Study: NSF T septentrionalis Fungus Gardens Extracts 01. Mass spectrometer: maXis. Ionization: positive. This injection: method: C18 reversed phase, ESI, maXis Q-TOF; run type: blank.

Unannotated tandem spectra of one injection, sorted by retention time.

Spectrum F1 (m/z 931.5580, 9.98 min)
| m/z | rel. int. |
|---|---|
| 653.2548 | 100 |
| 565.2414 | 75 |
| 566.2510 | 52 |
| 654.2598 | 50 |
| 931.5572 | 40 |
| 567.2504 | 22 |
| 601.5167 | 21 |
| 603.5319 | 17 |
| 357.0683 | 17 |
| 655.2623 | 17 |
| 593.2443 | 16 |
| 622.2366 | 15 |
| 617.5166 | 14 |
| 621.2238 | 14 |

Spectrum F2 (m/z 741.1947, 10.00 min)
| m/z | rel. int. |
|---|---|
| 299.0609 | 100 |
| 359.0277 | 68 |
| 281.0523 | 30 |
| 239.0954 | 26 |
| 300.0635 | 26 |
| 341.0158 | 24 |
| 344.9768 | 23 |
| 415.0396 | 19 |
| 355.0708 | 18 |
| 301.0601 | 15 |
| 416.0357 | 14 |
| 326.9651 | 14 |
| 225.0432 | 13 |
| 360.0287 | 11 |

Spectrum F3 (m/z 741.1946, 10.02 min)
| m/z | rel. int. |
|---|---|
| 299.0615 | 100 |
| 359.0278 | 63 |
| 281.0501 | 30 |
| 415.0343 | 25 |
| 300.0628 | 24 |
| 239.0943 | 22 |
| 341.0164 | 21 |
| 355.0709 | 21 |
| 360.0284 | 19 |
| 225.0438 | 19 |
| 285.0079 | 18 |
| 344.9753 | 18 |
| 301.0589 | 15 |
| 361.0290 | 12 |

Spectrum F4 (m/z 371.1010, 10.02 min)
| m/z | rel. int. |
|---|---|
| 285.0130 | 100 |
| 299.0609 | 51 |
| 268.9760 | 40 |
| 281.0518 | 40 |
| 303.0198 | 25 |
| 266.9975 | 22 |
| 284.0380 | 19 |
| 368.4285 | 19 |
| 300.0732 | 18 |
| 265.0242 | 17 |
| 286.0078 | 17 |
| 301.0585 | 16 |
| 286.9961 | 11 |
| 269.9747 | 10 |

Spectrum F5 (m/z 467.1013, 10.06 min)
| m/z | rel. int. |
|---|---|
| 467.1017 | 100 |
| 343.0187 | 25 |
| 361.0231 | 22 |
| 225.0416 | 13 |
| 303.0546 | 11 |
| 299.0580 | 11 |
| 227.1924 | 10 |
| 362.0247 | 10 |
| 363.0249 | 10 |
| 357.0711 | 8 |
| 281.0487 | 8 |
| 360.0266 | 8 |
| 209.0322 | 7 |
| 451.3375 | 7 |

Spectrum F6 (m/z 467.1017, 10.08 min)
| m/z | rel. int. |
|---|---|
| 467.1011 | 100 |
| 361.0266 | 22 |
| 344.0163 | 21 |
| 362.0244 | 20 |
| 247.2421 | 19 |
| 345.9902 | 13 |
| 344.9991 | 13 |
| 343.0128 | 12 |
| 330.0810 | 12 |
| 301.0680 | 12 |
| 267.0042 | 12 |
| 228.0447 | 11 |
| 227.0355 | 10 |
| 287.0050 | 10 |

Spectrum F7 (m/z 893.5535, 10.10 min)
| m/z | rel. int. |
|---|---|
| 539.2393 | 100 |
| 540.2412 | 41 |
| 893.5561 | 28 |
| 615.2610 | 27 |
| 616.2589 | 9 |
| 541.2358 | 7 |
| 614.2438 | 6 |
| 583.2178 | 5 |
| 577.5153 | 5 |
| 889.5712 | 5 |
| 601.5200 | 4 |
| 617.2363 | 4 |
| 611.2969 | 3 |
| 575.5059 | 3 |

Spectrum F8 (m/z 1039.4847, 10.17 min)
| m/z | rel. int. |
|---|---|
| 871.5715 | 100 |
| 872.5703 | 40 |
| 873.5913 | 12 |
| 593.2729 | 12 |
| 533.2567 | 7 |
| 874.5617 | 5 |
| 594.2654 | 4 |
| 422.0051 | 3 |
| 295.1027 | 3 |
| 595.2522 | 3 |
| 977.5800 | 3 |
| 990.8396 | 2 |
| 1036.6316 | 2 |
| 429.0854 | 2 |

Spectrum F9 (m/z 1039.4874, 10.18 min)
| m/z | rel. int. |
|---|---|
| 871.5725 | 100 |
| 872.5729 | 64 |
| 873.5802 | 18 |
| 594.2778 | 12 |
| 593.2758 | 9 |
| 592.2539 | 6 |
| 533.2603 | 5 |
| 1037.6973 | 4 |
| 534.2563 | 4 |
| 757.0214 | 3 |
| 445.1893 | 3 |
| 822.9785 | 3 |
| 1021.8000 | 3 |
| 417.0338 | 3 |

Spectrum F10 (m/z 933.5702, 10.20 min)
| m/z | rel. int. |
|---|---|
| 933.5797 | 100 |
| 565.2440 | 98 |
| 931.2127 | 74 |
| 653.2571 | 54 |
| 601.5201 | 36 |
| 654.2521 | 35 |
| 566.2525 | 32 |
| 603.5261 | 27 |
| 874.5471 | 25 |
| 931.5764 | 25 |
| 358.0760 | 20 |
| 567.2429 | 20 |
| 655.2371 | 19 |
| 654.2001 | 18 |

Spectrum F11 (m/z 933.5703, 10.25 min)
| m/z | rel. int. |
|---|---|
| 933.5742 | 100 |
| 604.5379 | 36 |
| 653.2554 | 33 |
| 846.5706 | 30 |
| 601.5232 | 27 |
| 655.2804 | 25 |
| 602.5300 | 25 |
| 339.2830 | 24 |
| 651.2031 | 21 |
| 263.2396 | 20 |
| 847.5644 | 19 |
| 652.2222 | 18 |
| 592.1719 | 18 |
| 565.2431 | 16 |

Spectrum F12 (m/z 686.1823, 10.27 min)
| m/z | rel. int. |
|---|---|
| 355.0691 | 100 |
| 299.0629 | 81 |
| 223.0636 | 58 |
| 356.0747 | 30 |
| 359.0266 | 28 |
| 225.0446 | 28 |
| 300.0655 | 27 |
| 224.0671 | 23 |
| 281.0540 | 23 |
| 285.0136 | 18 |
| 209.0115 | 15 |
| 266.9977 | 14 |
| 341.0160 | 12 |
| 357.0746 | 12 |

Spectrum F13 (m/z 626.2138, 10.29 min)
| m/z | rel. int. |
|---|---|
| 355.0691 | 100 |
| 299.0600 | 76 |
| 285.0084 | 73 |
| 359.0252 | 44 |
| 225.0442 | 44 |
| 356.0681 | 26 |
| 341.0152 | 23 |
| 223.0645 | 16 |
| 281.0500 | 15 |
| 357.0673 | 15 |
| 286.0072 | 13 |
| 360.0249 | 13 |
| 282.0506 | 12 |
| 373.0848 | 10 |

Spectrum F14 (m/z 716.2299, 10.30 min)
| m/z | rel. int. |
|---|---|
| 355.0713 | 100 |
| 237.0803 | 72 |
| 359.0288 | 62 |
| 299.0623 | 47 |
| 357.0682 | 33 |
| 285.0085 | 24 |
| 281.0526 | 22 |
| 429.0920 | 22 |
| 356.0685 | 19 |
| 341.0149 | 16 |
| 371.0994 | 15 |
| 360.0351 | 15 |
| 223.0619 | 14 |
| 373.1035 | 13 |

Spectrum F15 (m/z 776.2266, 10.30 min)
| m/z | rel. int. |
|---|---|
| 355.0650 | 100 |
| 493.3910 | 62 |
| 267.0027 | 41 |
| 415.0328 | 30 |
| 371.0980 | 29 |
| 299.0696 | 28 |
| 359.0280 | 27 |
| 429.1005 | 24 |
| 285.0399 | 19 |
| 357.0735 | 19 |
| 636.6111 | 17 |
| 628.6170 | 17 |
| 417.0212 | 17 |
| 420.3181 | 16 |

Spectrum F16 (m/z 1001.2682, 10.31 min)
| m/z | rel. int. |
|---|---|
| 355.0727 | 100 |
| 299.0610 | 53 |
| 371.1010 | 52 |
| 429.0869 | 51 |
| 356.0725 | 39 |
| 430.0855 | 30 |
| 357.0663 | 26 |
| 373.0775 | 22 |
| 223.0590 | 21 |
| 372.1026 | 20 |
| 341.0209 | 15 |
| 285.0093 | 15 |
| 359.0321 | 15 |
| 361.0334 | 15 |

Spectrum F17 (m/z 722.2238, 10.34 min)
| m/z | rel. int. |
|---|---|
| 357.0691 | 100 |
| 361.0339 | 75 |
| 360.0326 | 71 |
| 356.0629 | 60 |
| 239.0753 | 59 |
| 238.0799 | 49 |
| 299.0590 | 48 |
| 376.0810 | 42 |
| 223.0666 | 41 |
| 359.0794 | 37 |
| 287.0121 | 36 |
| 237.0850 | 34 |
| 267.0045 | 34 |
| 358.0827 | 32 |

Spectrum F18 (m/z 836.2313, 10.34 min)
| m/z | rel. int. |
|---|---|
| 355.0708 | 100 |
| 359.0394 | 41 |
| 360.0279 | 33 |
| 357.0673 | 33 |
| 299.0660 | 28 |
| 209.0443 | 26 |
| 297.0847 | 20 |
| 269.9790 | 18 |
| 604.5286 | 17 |
| 223.0631 | 17 |
| 415.0314 | 17 |
| 183.1715 | 16 |
| 227.0257 | 15 |
| 782.6407 | 15 |

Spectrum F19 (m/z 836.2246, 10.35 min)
| m/z | rel. int. |
|---|---|
| 355.0693 | 100 |
| 299.0586 | 78 |
| 359.0363 | 53 |
| 475.0009 | 41 |
| 357.0683 | 39 |
| 356.0677 | 39 |
| 415.0346 | 32 |
| 223.0604 | 30 |
| 534.9651 | 29 |
| 564.0811 | 25 |
| 313.1300 | 23 |
| 493.3908 | 23 |
| 419.9962 | 22 |
| 429.0966 | 21 |

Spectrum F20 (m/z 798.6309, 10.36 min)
| m/z | rel. int. |
|---|---|
| 798.6336 | 100 |
| 516.3691 | 52 |
| 471.3712 | 28 |
| 793.4716 | 28 |
| 274.2296 | 24 |
| 332.2718 | 24 |
| 778.5541 | 23 |
| 409.3037 | 23 |
| 601.2582 | 23 |
| 764.4452 | 22 |
| 445.2739 | 22 |
| 523.3464 | 22 |
| 267.1557 | 21 |
| 245.1505 | 20 |

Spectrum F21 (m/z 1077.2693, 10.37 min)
| m/z | rel. int. |
|---|---|
| 415.0349 | 100 |
| 359.0321 | 63 |
| 371.1026 | 54 |
| 357.0475 | 43 |
| 360.0294 | 42 |
| 355.0657 | 41 |
| 431.0665 | 39 |
| 299.0635 | 38 |
| 429.0901 | 37 |
| 417.0363 | 36 |
| 416.0392 | 34 |
| 223.0592 | 29 |
| 358.0528 | 29 |
| 285.0094 | 26 |

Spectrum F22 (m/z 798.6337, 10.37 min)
| m/z | rel. int. |
|---|---|
| 515.3994 | 100 |
| 408.2923 | 74 |
| 625.5194 | 61 |
| 347.2808 | 52 |
| 745.1941 | 47 |
| 227.1342 | 45 |
| 386.3129 | 44 |
| 289.1845 | 42 |
| 363.2748 | 41 |
| 611.1347 | 41 |
| 420.0008 | 40 |
| 782.0792 | 40 |
| 247.2362 | 39 |
| 517.3977 | 39 |

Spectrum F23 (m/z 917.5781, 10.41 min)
| m/z | rel. int. |
|---|---|
| 639.2798 | 100 |
| 551.2633 | 98 |
| 917.5748 | 66 |
| 640.2855 | 54 |
| 552.2688 | 37 |
| 638.2693 | 30 |
| 830.5745 | 14 |
| 553.2746 | 10 |
| 641.2817 | 10 |
| 607.2479 | 5 |
| 831.5747 | 5 |
| 565.2491 | 4 |
| 566.2322 | 4 |
| 608.2773 | 4 |

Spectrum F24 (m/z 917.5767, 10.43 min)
| m/z | rel. int. |
|---|---|
| 639.2830 | 100 |
| 551.2639 | 69 |
| 917.5800 | 61 |
| 640.2841 | 48 |
| 552.2728 | 27 |
| 638.2698 | 17 |
| 641.2872 | 9 |
| 889.5809 | 9 |
| 553.2779 | 9 |
| 607.2521 | 7 |
| 830.5723 | 7 |
| 885.5458 | 5 |
| 566.2513 | 5 |
| 831.5609 | 5 |

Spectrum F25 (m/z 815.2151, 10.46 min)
| m/z | rel. int. |
|---|---|
| 355.0708 | 100 |
| 299.0610 | 72 |
| 359.0283 | 58 |
| 239.0966 | 44 |
| 356.0703 | 40 |
| 281.0536 | 28 |
| 225.0447 | 26 |
| 285.0081 | 26 |
| 415.0336 | 22 |
| 341.0173 | 21 |
| 361.0263 | 21 |
| 373.0791 | 20 |
| 357.0629 | 17 |
| 418.9945 | 14 |

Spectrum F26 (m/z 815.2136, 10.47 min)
| m/z | rel. int. |
|---|---|
| 355.0700 | 100 |
| 299.0617 | 93 |
| 285.0111 | 61 |
| 415.0327 | 48 |
| 360.0284 | 45 |
| 225.0417 | 44 |
| 359.0264 | 43 |
| 281.0509 | 32 |
| 266.9995 | 31 |
| 373.0840 | 28 |
| 356.0679 | 25 |
| 300.0622 | 23 |
| 239.0926 | 22 |
| 341.0074 | 19 |

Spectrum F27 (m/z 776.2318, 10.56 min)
| m/z | rel. int. |
|---|---|
| 355.0698 | 100 |
| 299.0572 | 39 |
| 223.0551 | 26 |
| 356.0668 | 25 |
| 359.0270 | 22 |
| 491.3711 | 21 |
| 371.1085 | 20 |
| 285.0098 | 17 |
| 357.0732 | 16 |
| 300.0702 | 15 |
| 429.0880 | 14 |
| 431.0940 | 14 |
| 415.0635 | 13 |
| 281.0399 | 12 |

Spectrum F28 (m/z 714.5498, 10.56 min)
| m/z | rel. int. |
|---|---|
| 433.3073 | 100 |
| 714.5505 | 55 |
| 434.3083 | 38 |
| 435.3160 | 21 |
| 712.5568 | 19 |
| 379.3252 | 17 |
| 359.0388 | 17 |
| 294.0896 | 16 |
| 304.2472 | 15 |
| 483.2623 | 15 |
| 602.5253 | 15 |
| 341.0165 | 14 |
| 356.0674 | 13 |
| 711.6555 | 13 |

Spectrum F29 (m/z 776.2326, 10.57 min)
| m/z | rel. int. |
|---|---|
| 355.0680 | 100 |
| 285.0138 | 74 |
| 493.3899 | 63 |
| 299.0677 | 54 |
| 371.1018 | 44 |
| 359.0288 | 44 |
| 223.0673 | 36 |
| 429.0791 | 31 |
| 356.0718 | 31 |
| 281.0497 | 29 |
| 357.0650 | 26 |
| 227.0188 | 25 |
| 373.1010 | 21 |
| 419.0058 | 20 |

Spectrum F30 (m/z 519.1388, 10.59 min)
| m/z | rel. int. |
|---|---|
| 299.0627 | 100 |
| 300.0592 | 25 |
| 344.9754 | 22 |
| 345.9760 | 15 |
| 281.0494 | 14 |
| 283.0300 | 13 |
| 326.9649 | 13 |
| 282.0519 | 10 |
| 359.0291 | 10 |
| 239.0960 | 9 |
| 223.0651 | 8 |
| 225.0390 | 7 |
| 301.0610 | 7 |
| 269.0051 | 5 |

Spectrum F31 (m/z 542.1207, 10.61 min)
| m/z | rel. int. |
|---|---|
| 542.1179 | 100 |
| 301.0596 | 27 |
| 300.0631 | 17 |
| 302.0590 | 17 |
| 299.0630 | 14 |
| 346.9752 | 13 |
| 283.0452 | 11 |
| 284.0503 | 10 |
| 303.0543 | 9 |
| 347.9727 | 8 |
| 282.0510 | 6 |
| 328.9657 | 5 |
| 285.0432 | 4 |
| 363.0234 | 4 |

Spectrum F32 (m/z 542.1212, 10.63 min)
| m/z | rel. int. |
|---|---|
| 542.1196 | 100 |
| 301.0581 | 51 |
| 302.0599 | 21 |
| 300.0633 | 14 |
| 303.0560 | 13 |
| 299.0602 | 12 |
| 347.9741 | 11 |
| 285.0437 | 9 |
| 283.0457 | 8 |
| 284.0494 | 8 |
| 239.0978 | 8 |
| 328.9667 | 7 |
| 346.9687 | 7 |
| 348.9741 | 6 |

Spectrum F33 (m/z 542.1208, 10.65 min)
| m/z | rel. int. |
|---|---|
| 542.1198 | 100 |
| 301.0595 | 54 |
| 299.0640 | 30 |
| 300.0643 | 30 |
| 302.0576 | 24 |
| 283.0531 | 19 |
| 347.9737 | 14 |
| 362.0249 | 12 |
| 285.0481 | 10 |
| 346.9752 | 9 |
| 303.0541 | 9 |
| 418.0288 | 9 |
| 329.9739 | 8 |
| 284.0490 | 7 |

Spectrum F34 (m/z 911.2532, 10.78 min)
| m/z | rel. int. |
|---|---|
| 355.0688 | 100 |
| 359.0289 | 54 |
| 299.0670 | 49 |
| 415.0374 | 42 |
| 371.1007 | 41 |
| 357.0683 | 35 |
| 356.0715 | 29 |
| 430.0804 | 29 |
| 239.0963 | 27 |
| 429.0901 | 27 |
| 783.5983 | 24 |
| 909.5660 | 20 |
| 431.0989 | 19 |
| 351.0807 | 18 |

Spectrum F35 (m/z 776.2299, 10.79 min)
| m/z | rel. int. |
|---|---|
| 355.0689 | 100 |
| 356.0724 | 36 |
| 474.9960 | 36 |
| 299.0593 | 30 |
| 281.0526 | 29 |
| 360.0299 | 25 |
| 341.0181 | 23 |
| 300.0616 | 19 |
| 240.0929 | 19 |
| 477.0092 | 19 |
| 267.0016 | 19 |
| 478.9544 | 19 |
| 482.3191 | 18 |
| 359.0237 | 16 |

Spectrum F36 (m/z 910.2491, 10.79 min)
| m/z | rel. int. |
|---|---|
| 355.0744 | 100 |
| 299.0621 | 78 |
| 356.0685 | 39 |
| 429.0876 | 38 |
| 359.0263 | 32 |
| 300.0568 | 31 |
| 431.0800 | 30 |
| 375.0781 | 26 |
| 341.0204 | 25 |
| 360.0315 | 25 |
| 563.0651 | 24 |
| 301.0576 | 21 |
| 417.0369 | 19 |
| 371.1178 | 18 |

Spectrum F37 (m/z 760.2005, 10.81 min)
| m/z | rel. int. |
|---|---|
| 355.0713 | 100 |
| 299.0617 | 90 |
| 223.0636 | 39 |
| 359.0305 | 38 |
| 225.0436 | 34 |
| 356.0698 | 34 |
| 429.0932 | 28 |
| 281.0501 | 24 |
| 285.0099 | 23 |
| 297.0841 | 21 |
| 371.1031 | 20 |
| 341.0177 | 20 |
| 300.0625 | 14 |
| 357.0706 | 14 |

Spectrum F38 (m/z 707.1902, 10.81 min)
| m/z | rel. int. |
|---|---|
| 707.1938 | 100 |
| 705.1859 | 91 |
| 357.0708 | 78 |
| 359.0663 | 74 |
| 361.0269 | 60 |
| 358.0688 | 52 |
| 362.0243 | 50 |
| 299.0617 | 48 |
| 301.0633 | 47 |
| 223.0638 | 41 |
| 355.0716 | 41 |
| 343.0132 | 37 |
| 342.0129 | 35 |
| 302.0604 | 29 |

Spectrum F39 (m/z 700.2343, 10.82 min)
| m/z | rel. int. |
|---|---|
| 355.0702 | 100 |
| 299.0623 | 54 |
| 359.0302 | 30 |
| 356.0696 | 26 |
| 285.0090 | 22 |
| 225.0426 | 20 |
| 357.0688 | 19 |
| 223.0660 | 18 |
| 371.1005 | 15 |
| 281.0530 | 13 |
| 429.0881 | 12 |
| 300.0608 | 10 |
| 301.0602 | 9 |
| 360.0302 | 9 |

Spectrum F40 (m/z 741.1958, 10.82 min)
| m/z | rel. int. |
|---|---|
| 299.0606 | 100 |
| 359.0271 | 76 |
| 341.0208 | 45 |
| 360.0258 | 45 |
| 281.0490 | 45 |
| 416.0507 | 33 |
| 300.0650 | 27 |
| 301.0616 | 26 |
| 355.0731 | 19 |
| 344.9840 | 19 |
| 356.0673 | 19 |
| 373.0742 | 16 |
| 297.1130 | 15 |
| 282.0647 | 15 |

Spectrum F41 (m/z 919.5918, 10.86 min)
| m/z | rel. int. |
|---|---|
| 641.2908 | 100 |
| 919.5991 | 73 |
| 642.2888 | 50 |
| 609.2242 | 48 |
| 581.2304 | 34 |
| 917.1662 | 32 |
| 916.1584 | 27 |
| 917.7062 | 26 |
| 518.6299 | 24 |
| 601.5151 | 24 |
| 835.5674 | 23 |
| 264.2430 | 22 |
| 623.2510 | 21 |
| 411.3578 | 21 |

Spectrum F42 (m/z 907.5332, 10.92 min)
| m/z | rel. int. |
|---|---|
| 629.2291 | 100 |
| 553.2177 | 56 |
| 907.5240 | 54 |
| 630.2375 | 42 |
| 355.0733 | 29 |
| 554.2207 | 24 |
| 474.9912 | 23 |
| 221.0989 | 19 |
| 609.0087 | 19 |
| 475.0253 | 17 |
| 429.0832 | 17 |
| 489.0745 | 17 |
| 601.5076 | 17 |
| 607.2552 | 15 |

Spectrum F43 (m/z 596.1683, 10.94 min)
| m/z | rel. int. |
|---|---|
| 355.0700 | 100 |
| 285.0091 | 89 |
| 299.0621 | 70 |
| 239.0979 | 63 |
| 356.0715 | 42 |
| 300.0600 | 34 |
| 401.9843 | 32 |
| 225.0427 | 28 |
| 400.9777 | 28 |
| 266.9996 | 27 |
| 281.0482 | 25 |
| 286.0144 | 25 |
| 418.9937 | 20 |
| 362.9865 | 20 |

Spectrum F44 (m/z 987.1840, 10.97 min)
| m/z | rel. int. |
|---|---|
| 929.2272 | 100 |
| 931.2297 | 88 |
| 930.2230 | 52 |
| 932.2164 | 39 |
| 476.0200 | 9 |
| 933.2338 | 7 |
| 284.9982 | 7 |
| 451.2171 | 7 |
| 603.5425 | 7 |
| 397.9724 | 6 |
| 933.2028 | 6 |
| 691.2209 | 6 |
| 579.1046 | 6 |
| 373.0800 | 6 |

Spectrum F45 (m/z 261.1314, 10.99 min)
| m/z | rel. int. |
|---|---|
| 261.1339 | 100 |
| 173.0784 | 13 |
| 184.1051 | 12 |
| 223.0968 | 11 |
| 258.9424 | 7 |

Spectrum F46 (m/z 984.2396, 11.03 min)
| m/z | rel. int. |
|---|---|
| 355.0688 | 100 |
| 299.0596 | 81 |
| 415.0379 | 80 |
| 359.0258 | 74 |
| 225.0399 | 35 |
| 341.0216 | 34 |
| 490.0429 | 34 |
| 301.0566 | 30 |
| 489.0510 | 30 |
| 315.1087 | 28 |
| 239.0936 | 28 |
| 430.0876 | 26 |
| 356.0688 | 24 |
| 504.1665 | 21 |

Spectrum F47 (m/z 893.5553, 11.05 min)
| m/z | rel. int. |
|---|---|
| 539.2410 | 100 |
| 893.5528 | 42 |
| 615.2592 | 41 |
| 540.2453 | 32 |
| 616.2630 | 23 |
| 541.2508 | 11 |
| 583.2292 | 6 |
| 617.2672 | 6 |
| 542.2593 | 3 |
| 281.1122 | 3 |
| 707.5953 | 3 |
| 515.2391 | 3 |
| 873.6583 | 2 |
| 584.2328 | 2 |

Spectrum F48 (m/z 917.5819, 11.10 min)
| m/z | rel. int. |
|---|---|
| 639.2786 | 100 |
| 917.5783 | 70 |
| 640.2772 | 37 |
| 603.5323 | 34 |
| 531.3814 | 19 |
| 661.6255 | 19 |
| 275.2059 | 18 |
| 429.0842 | 18 |
| 622.5563 | 16 |
| 915.0242 | 16 |
| 859.5680 | 16 |
| 522.1730 | 15 |
| 580.2749 | 15 |
| 521.2578 | 15 |

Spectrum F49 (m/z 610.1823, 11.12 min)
| m/z | rel. int. |
|---|---|
| 355.0700 | 100 |
| 285.0099 | 55 |
| 299.0599 | 43 |
| 356.0704 | 36 |
| 239.0953 | 33 |
| 344.9763 | 24 |
| 418.9956 | 21 |
| 266.9973 | 17 |
| 415.0399 | 16 |
| 400.9845 | 14 |
| 301.0607 | 14 |
| 281.0520 | 12 |
| 357.0658 | 11 |
| 286.0172 | 10 |

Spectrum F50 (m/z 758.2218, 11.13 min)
| m/z | rel. int. |
|---|---|
| 299.0623 | 100 |
| 359.0269 | 52 |
| 355.0687 | 49 |
| 225.0396 | 34 |
| 356.0676 | 26 |
| 360.0298 | 26 |
| 285.0051 | 25 |
| 416.0396 | 25 |
| 429.0847 | 23 |
| 430.0892 | 21 |
| 415.0318 | 21 |
| 341.0135 | 20 |
| 241.0911 | 14 |
| 300.0566 | 14 |

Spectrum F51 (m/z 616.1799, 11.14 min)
| m/z | rel. int. |
|---|---|
| 357.0660 | 100 |
| 358.0694 | 90 |
| 301.0580 | 64 |
| 287.0082 | 62 |
| 356.0724 | 57 |
| 359.0689 | 53 |
| 286.0086 | 53 |
| 239.0944 | 48 |
| 241.0925 | 42 |
| 355.0692 | 37 |
| 285.0077 | 37 |
| 300.0600 | 34 |
| 421.9915 | 33 |
| 403.9795 | 29 |

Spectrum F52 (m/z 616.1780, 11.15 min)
| m/z | rel. int. |
|---|---|
| 357.0685 | 100 |
| 358.0682 | 82 |
| 301.0600 | 57 |
| 287.0081 | 55 |
| 356.0691 | 45 |
| 359.0662 | 39 |
| 239.0956 | 35 |
| 286.0084 | 33 |
| 421.9929 | 32 |
| 285.0105 | 31 |
| 241.0929 | 31 |
| 420.9916 | 29 |
| 300.0630 | 29 |
| 288.0081 | 29 |

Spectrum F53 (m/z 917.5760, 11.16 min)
| m/z | rel. int. |
|---|---|
| 917.5831 | 100 |
| 639.2778 | 60 |
| 640.2853 | 48 |
| 579.2540 | 39 |
| 580.2595 | 31 |
| 601.5208 | 13 |
| 638.2623 | 12 |
| 915.7015 | 9 |
| 641.3030 | 9 |
| 503.2635 | 9 |
| 606.2519 | 9 |
| 581.3711 | 9 |
| 521.2527 | 9 |
| 641.2804 | 8 |

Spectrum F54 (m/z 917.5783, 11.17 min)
| m/z | rel. int. |
|---|---|
| 639.2805 | 100 |
| 917.5787 | 92 |
| 579.2551 | 46 |
| 640.2878 | 43 |
| 580.2645 | 17 |
| 243.1720 | 12 |
| 581.2642 | 11 |
| 561.2246 | 10 |
| 800.5661 | 9 |
| 225.0458 | 8 |
| 885.5448 | 8 |
| 857.5287 | 7 |
| 552.2752 | 7 |
| 784.6105 | 7 |

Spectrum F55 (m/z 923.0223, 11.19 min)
| m/z | rel. int. |
|---|---|
| 429.0858 | 100 |
| 355.0681 | 98 |
| 918.5692 | 85 |
| 357.0710 | 82 |
| 359.0330 | 75 |
| 919.5711 | 70 |
| 639.2780 | 66 |
| 356.0791 | 63 |
| 566.2703 | 62 |
| 640.2875 | 60 |
| 418.9906 | 53 |
| 298.0883 | 52 |
| 565.2378 | 52 |
| 371.1038 | 48 |

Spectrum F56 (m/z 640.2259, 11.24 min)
| m/z | rel. int. |
|---|---|
| 237.0810 | 100 |
| 238.0799 | 24 |
| 285.0239 | 12 |
| 302.0464 | 11 |
| 228.0642 | 11 |
| 583.8835 | 11 |
| 287.0156 | 9 |
| 611.2808 | 9 |
| 534.2585 | 8 |
| 496.4591 | 8 |
| 239.0741 | 7 |
| 225.0428 | 7 |
| 283.2603 | 7 |
| 312.0975 | 7 |

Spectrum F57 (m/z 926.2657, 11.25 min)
| m/z | rel. int. |
|---|---|
| 355.0659 | 100 |
| 299.0607 | 78 |
| 429.0897 | 55 |
| 923.0251 | 39 |
| 922.0099 | 36 |
| 418.9889 | 36 |
| 285.0128 | 19 |
| 371.0950 | 19 |
| 923.7501 | 18 |
| 239.0927 | 17 |
| 373.1006 | 17 |
| 415.0328 | 17 |
| 357.0569 | 17 |
| 400.0149 | 16 |

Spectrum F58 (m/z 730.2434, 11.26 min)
| m/z | rel. int. |
|---|---|
| 237.0771 | 100 |
| 238.0839 | 53 |
| 239.0738 | 25 |
| 563.3904 | 10 |
| 401.9981 | 9 |
| 356.0717 | 8 |
| 224.0631 | 8 |
| 311.0932 | 8 |
| 175.1578 | 8 |
| 225.0771 | 7 |
| 604.8904 | 7 |
| 589.4976 | 7 |
| 728.4796 | 6 |
| 415.0327 | 5 |

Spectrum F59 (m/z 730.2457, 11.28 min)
| m/z | rel. int. |
|---|---|
| 237.0795 | 100 |
| 238.0808 | 18 |
| 239.0781 | 12 |
| 311.0965 | 7 |
| 223.0642 | 5 |
| 312.1005 | 3 |
| 299.0596 | 2 |
| 355.0699 | 2 |
| 224.0656 | 2 |

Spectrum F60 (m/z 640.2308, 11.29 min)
| m/z | rel. int. |
|---|---|
| 237.0801 | 100 |
| 238.0778 | 32 |
| 252.2697 | 16 |
| 264.2644 | 15 |
| 239.0768 | 14 |
| 266.9990 | 14 |
| 225.0757 | 13 |
| 300.3181 | 13 |
| 285.0268 | 12 |
| 637.5545 | 11 |
| 524.4818 | 11 |
| 301.0546 | 10 |
| 538.3575 | 9 |
| 563.3864 | 9 |

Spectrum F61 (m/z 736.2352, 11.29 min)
| m/z | rel. int. |
|---|---|
| 237.0806 | 100 |
| 239.0782 | 90 |
| 238.0794 | 64 |
| 240.0802 | 21 |
| 311.0962 | 12 |
| 357.0672 | 8 |
| 209.0730 | 6 |
| 301.0870 | 6 |
| 268.0040 | 6 |
| 361.0173 | 5 |
| 387.1066 | 5 |
| 269.2446 | 5 |
| 223.0640 | 5 |
| 636.3975 | 4 |

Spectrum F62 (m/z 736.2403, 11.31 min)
| m/z | rel. int. |
|---|---|
| 238.0813 | 100 |
| 237.0791 | 79 |
| 239.0776 | 34 |
| 311.0990 | 25 |
| 313.1086 | 13 |
| 474.3810 | 10 |
| 213.0247 | 9 |
| 240.0729 | 9 |
| 401.1934 | 9 |
| 678.6357 | 9 |
| 223.0651 | 8 |
| 732.6052 | 8 |
| 226.0558 | 7 |
| 457.2300 | 7 |

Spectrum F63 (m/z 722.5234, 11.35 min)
| m/z | rel. int. |
|---|---|
| 551.3292 | 100 |
| 495.2625 | 95 |
| 552.3286 | 77 |
| 685.4330 | 57 |
| 608.3896 | 56 |
| 607.3954 | 38 |
| 496.2703 | 31 |
| 663.4357 | 26 |
| 609.4056 | 22 |
| 397.3850 | 21 |
| 663.4794 | 18 |
| 686.4385 | 17 |
| 439.2080 | 16 |
| 579.3490 | 16 |

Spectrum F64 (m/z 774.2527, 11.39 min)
| m/z | rel. int. |
|---|---|
| 355.0691 | 100 |
| 299.0619 | 42 |
| 359.0267 | 32 |
| 356.0696 | 30 |
| 285.0085 | 25 |
| 357.0667 | 20 |
| 223.0648 | 20 |
| 429.0900 | 19 |
| 341.0193 | 14 |
| 371.1008 | 13 |
| 360.0278 | 12 |
| 225.0442 | 10 |
| 281.0505 | 10 |
| 372.1023 | 9 |

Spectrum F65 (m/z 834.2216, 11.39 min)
| m/z | rel. int. |
|---|---|
| 355.0698 | 100 |
| 356.0719 | 56 |
| 359.0302 | 50 |
| 299.0626 | 43 |
| 371.0997 | 41 |
| 357.0678 | 24 |
| 429.0874 | 18 |
| 223.0659 | 15 |
| 341.0179 | 14 |
| 372.0939 | 11 |
| 225.0425 | 11 |
| 281.0540 | 11 |
| 360.0302 | 11 |
| 283.0356 | 8 |

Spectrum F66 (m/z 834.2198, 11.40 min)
| m/z | rel. int. |
|---|---|
| 355.0692 | 100 |
| 299.0601 | 45 |
| 356.0692 | 33 |
| 359.0305 | 30 |
| 429.0867 | 24 |
| 285.0098 | 17 |
| 223.0648 | 16 |
| 281.0513 | 16 |
| 373.0886 | 15 |
| 300.0580 | 14 |
| 371.1058 | 13 |
| 357.0634 | 11 |
| 430.0910 | 11 |
| 372.1009 | 11 |

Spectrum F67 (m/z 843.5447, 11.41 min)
| m/z | rel. int. |
|---|---|
| 565.2471 | 100 |
| 503.2401 | 54 |
| 566.2401 | 43 |
| 840.1597 | 16 |
| 841.1677 | 16 |
| 504.2465 | 13 |
| 505.2438 | 12 |
| 522.2542 | 10 |
| 521.2958 | 9 |
| 565.0801 | 9 |
| 567.2918 | 9 |
| 564.2723 | 8 |
| 781.1987 | 8 |
| 385.2281 | 7 |

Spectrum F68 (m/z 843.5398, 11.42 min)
| m/z | rel. int. |
|---|---|
| 565.2429 | 100 |
| 503.2433 | 51 |
| 566.2485 | 39 |
| 504.2483 | 21 |
| 521.2548 | 14 |
| 843.5388 | 12 |
| 840.1800 | 8 |
| 567.2440 | 7 |
| 505.2423 | 7 |
| 273.0982 | 4 |
| 279.2254 | 4 |
| 533.2626 | 4 |
| 507.2325 | 4 |
| 562.9449 | 4 |

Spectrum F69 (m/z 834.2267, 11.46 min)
| m/z | rel. int. |
|---|---|
| 355.0689 | 100 |
| 359.0274 | 70 |
| 299.0616 | 65 |
| 357.0719 | 33 |
| 225.0436 | 29 |
| 356.0705 | 22 |
| 358.0731 | 21 |
| 429.0876 | 20 |
| 285.0082 | 19 |
| 417.0325 | 18 |
| 281.0529 | 18 |
| 223.0621 | 17 |
| 431.0864 | 17 |
| 239.0969 | 16 |

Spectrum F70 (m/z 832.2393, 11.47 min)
| m/z | rel. int. |
|---|---|
| 355.0701 | 100 |
| 356.0675 | 45 |
| 239.0965 | 35 |
| 299.0607 | 32 |
| 281.0502 | 27 |
| 415.0348 | 26 |
| 359.0275 | 21 |
| 300.0652 | 17 |
| 225.0450 | 17 |
| 221.0865 | 17 |
| 373.0781 | 16 |
| 341.0182 | 15 |
| 429.0934 | 15 |
| 344.9760 | 15 |

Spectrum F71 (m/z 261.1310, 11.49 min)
| m/z | rel. int. |
|---|---|
| 261.1320 | 100 |
| 245.1550 | 7 |

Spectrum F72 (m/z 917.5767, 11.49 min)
| m/z | rel. int. |
|---|---|
| 917.5866 | 100 |
| 915.5635 | 48 |
| 639.2891 | 47 |
| 640.2841 | 36 |
| 885.5455 | 30 |
| 637.2642 | 25 |
| 579.2532 | 24 |
| 504.2458 | 20 |
| 635.2870 | 19 |
| 577.2571 | 18 |
| 886.5605 | 16 |
| 580.2539 | 16 |
| 553.2800 | 13 |
| 601.5186 | 13 |

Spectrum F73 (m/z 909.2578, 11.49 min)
| m/z | rel. int. |
|---|---|
| 355.0735 | 100 |
| 359.0296 | 71 |
| 429.0904 | 65 |
| 356.0721 | 62 |
| 357.0687 | 60 |
| 239.0946 | 46 |
| 341.0237 | 41 |
| 430.0945 | 41 |
| 906.5497 | 40 |
| 221.0840 | 38 |
| 240.0991 | 36 |
| 299.0601 | 34 |
| 225.0479 | 31 |
| 374.0804 | 29 |

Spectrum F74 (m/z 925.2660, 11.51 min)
| m/z | rel. int. |
|---|---|
| 922.0183 | 100 |
| 355.0689 | 71 |
| 923.0096 | 46 |
| 400.9871 | 42 |
| 333.2035 | 25 |
| 359.0260 | 25 |
| 373.0799 | 25 |
| 285.0160 | 23 |
| 799.5814 | 23 |
| 299.0538 | 20 |
| 342.0165 | 18 |
| 356.0739 | 18 |
| 922.3444 | 18 |
| 372.1021 | 18 |

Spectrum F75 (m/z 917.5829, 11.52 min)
| m/z | rel. int. |
|---|---|
| 639.2744 | 100 |
| 607.2419 | 46 |
| 915.5676 | 39 |
| 640.2990 | 21 |
| 637.2729 | 20 |
| 641.2892 | 19 |
| 579.2977 | 19 |
| 360.0831 | 19 |
| 882.7505 | 18 |
| 577.2552 | 17 |
| 617.5076 | 17 |
| 565.2448 | 17 |
| 831.5704 | 17 |
| 506.2521 | 16 |

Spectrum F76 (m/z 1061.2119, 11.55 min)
| m/z | rel. int. |
|---|---|
| 1003.2591 | 100 |
| 1004.2379 | 95 |
| 1005.2492 | 69 |
| 1006.2504 | 50 |
| 371.0978 | 20 |
| 445.1353 | 18 |
| 1007.2532 | 15 |
| 356.0695 | 13 |
| 435.0630 | 11 |
| 542.1426 | 10 |
| 992.0339 | 9 |
| 359.0250 | 8 |
| 1005.3758 | 8 |
| 978.5100 | 8 |

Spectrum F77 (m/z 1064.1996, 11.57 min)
| m/z | rel. int. |
|---|---|
| 1004.2448 | 100 |
| 1005.2339 | 81 |
| 1006.2346 | 57 |
| 1003.2334 | 51 |
| 1005.3006 | 23 |
| 1007.2428 | 21 |
| 1009.2365 | 14 |
| 495.0019 | 10 |
| 997.9213 | 10 |
| 948.5459 | 9 |
| 1003.1732 | 9 |
| 1006.3021 | 9 |
| 491.0501 | 9 |
| 988.5822 | 9 |

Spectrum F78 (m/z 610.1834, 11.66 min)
| m/z | rel. int. |
|---|---|
| 355.0685 | 100 |
| 285.0117 | 50 |
| 239.0964 | 41 |
| 356.0707 | 37 |
| 418.9927 | 33 |
| 299.0631 | 29 |
| 357.0652 | 28 |
| 267.0018 | 24 |
| 281.0529 | 20 |
| 303.0200 | 18 |
| 300.0658 | 16 |
| 400.9809 | 14 |
| 221.0823 | 13 |
| 301.0611 | 12 |

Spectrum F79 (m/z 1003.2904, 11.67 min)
| m/z | rel. int. |
|---|---|
| 355.0684 | 100 |
| 356.0740 | 90 |
| 429.0912 | 58 |
| 361.0217 | 40 |
| 446.1224 | 37 |
| 359.0323 | 35 |
| 360.0306 | 34 |
| 430.0967 | 30 |
| 300.0556 | 27 |
| 357.0708 | 26 |
| 299.0615 | 25 |
| 431.0879 | 25 |
| 416.0381 | 21 |
| 342.0197 | 20 |

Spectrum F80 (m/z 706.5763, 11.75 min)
| m/z | rel. int. |
|---|---|
| 375.3016 | 100 |
| 376.3100 | 21 |
| 321.2136 | 12 |
| 377.3175 | 11 |
| 226.0520 | 11 |
| 703.5497 | 11 |
| 221.1283 | 10 |
| 360.0279 | 9 |
| 213.1254 | 9 |
| 703.6477 | 9 |
| 356.0768 | 8 |
| 373.1008 | 8 |
| 363.3103 | 8 |
| 395.2948 | 8 |

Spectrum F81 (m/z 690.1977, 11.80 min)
| m/z | rel. int. |
|---|---|
| 361.0276 | 100 |
| 362.0260 | 64 |
| 357.0671 | 51 |
| 359.0279 | 51 |
| 360.0283 | 51 |
| 343.0150 | 36 |
| 342.0196 | 34 |
| 358.0706 | 34 |
| 432.0866 | 28 |
| 344.0174 | 28 |
| 363.0229 | 28 |
| 356.0742 | 28 |
| 225.0445 | 28 |
| 431.0873 | 27 |

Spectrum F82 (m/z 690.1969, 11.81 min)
| m/z | rel. int. |
|---|---|
| 361.0270 | 100 |
| 359.0288 | 64 |
| 360.0282 | 62 |
| 362.0267 | 61 |
| 357.0712 | 45 |
| 356.0718 | 43 |
| 343.0157 | 42 |
| 431.0862 | 37 |
| 432.0880 | 36 |
| 344.0166 | 33 |
| 358.0691 | 33 |
| 342.0174 | 31 |
| 226.0446 | 28 |
| 363.0252 | 28 |

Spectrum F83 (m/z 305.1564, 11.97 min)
| m/z | rel. int. |
|---|---|
| 305.1526 | 100 |
| 260.1633 | 14 |
| 251.9167 | 11 |
| 263.0894 | 10 |

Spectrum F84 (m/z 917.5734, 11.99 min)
| m/z | rel. int. |
|---|---|
| 639.2758 | 100 |
| 551.2670 | 92 |
| 917.5774 | 68 |
| 552.2571 | 32 |
| 885.5499 | 22 |
| 640.3140 | 21 |
| 911.6369 | 17 |
| 914.6682 | 17 |
| 639.3285 | 16 |
| 641.2778 | 15 |
| 713.5243 | 15 |
| 608.2715 | 15 |
| 239.0562 | 14 |
| 885.6427 | 14 |

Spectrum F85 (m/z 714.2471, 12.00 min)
| m/z | rel. int. |
|---|---|
| 237.0783 | 100 |
| 238.0795 | 27 |
| 239.0742 | 15 |
| 311.0989 | 10 |
| 299.0666 | 5 |
| 298.2723 | 5 |
| 233.1912 | 4 |
| 240.0727 | 4 |
| 302.2910 | 3 |
| 628.3471 | 3 |
| 199.1516 | 3 |
| 615.4766 | 3 |
| 221.0774 | 3 |
| 413.2098 | 3 |

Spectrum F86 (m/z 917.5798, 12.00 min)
| m/z | rel. int. |
|---|---|
| 551.2670 | 100 |
| 917.5741 | 70 |
| 552.2693 | 62 |
| 639.2815 | 52 |
| 640.2731 | 39 |
| 579.2506 | 20 |
| 856.5160 | 11 |
| 601.5141 | 11 |
| 476.1990 | 11 |
| 489.3533 | 10 |
| 572.3169 | 10 |
| 617.5211 | 10 |
| 915.6862 | 10 |
| 506.1860 | 9 |

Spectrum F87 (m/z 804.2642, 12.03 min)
| m/z | rel. int. |
|---|---|
| 237.0794 | 100 |
| 238.0812 | 14 |
| 239.0771 | 11 |
| 311.1008 | 9 |
| 223.0603 | 3 |
| 312.0997 | 2 |
| 299.0619 | 2 |
| 355.0713 | 2 |
| 240.0815 | 2 |
| 313.1071 | 2 |
| 225.0524 | 1 |
| 224.0648 | 1 |
| 356.0681 | 1 |

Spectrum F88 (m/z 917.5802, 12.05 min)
| m/z | rel. int. |
|---|---|
| 639.2831 | 100 |
| 551.2658 | 80 |
| 917.5771 | 76 |
| 552.2668 | 57 |
| 640.2842 | 41 |
| 553.2703 | 29 |
| 830.5639 | 17 |
| 831.5938 | 14 |
| 832.5568 | 14 |
| 601.5323 | 13 |
| 638.2729 | 12 |
| 554.2618 | 11 |
| 859.5670 | 11 |
| 607.2438 | 11 |

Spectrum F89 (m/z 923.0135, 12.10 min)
| m/z | rel. int. |
|---|---|
| 923.0109 | 100 |
| 552.2578 | 23 |
| 641.5147 | 20 |
| 919.5878 | 19 |
| 553.2685 | 15 |
| 641.2748 | 14 |
| 919.7374 | 14 |
| 677.9860 | 13 |
| 551.2625 | 12 |
| 768.4755 | 11 |
| 790.0094 | 11 |
| 639.4940 | 10 |
| 741.4249 | 10 |
| 745.5803 | 9 |

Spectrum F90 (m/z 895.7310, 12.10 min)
| m/z | rel. int. |
|---|---|
| 895.7298 | 100 |
| 319.2284 | 17 |
| 601.5243 | 13 |
| 267.1066 | 8 |
| 628.3132 | 7 |
| 743.4901 | 7 |
| 413.2040 | 7 |
| 529.9267 | 6 |
| 877.6302 | 6 |
| 435.9083 | 6 |
| 860.3963 | 6 |
| 778.4794 | 6 |
| 840.4820 | 5 |
| 232.8843 | 5 |

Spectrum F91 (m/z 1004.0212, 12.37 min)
| m/z | rel. int. |
|---|---|
| 943.9877 | 100 |
| 922.0343 | 26 |
| 942.4593 | 24 |
| 904.3076 | 24 |
| 983.9500 | 24 |
| 830.9827 | 22 |
| 505.1148 | 19 |
| 235.0048 | 18 |
| 230.8902 | 18 |
| 805.7410 | 17 |
| 750.1736 | 16 |
| 941.0114 | 15 |
| 213.9665 | 15 |
| 528.9118 | 14 |
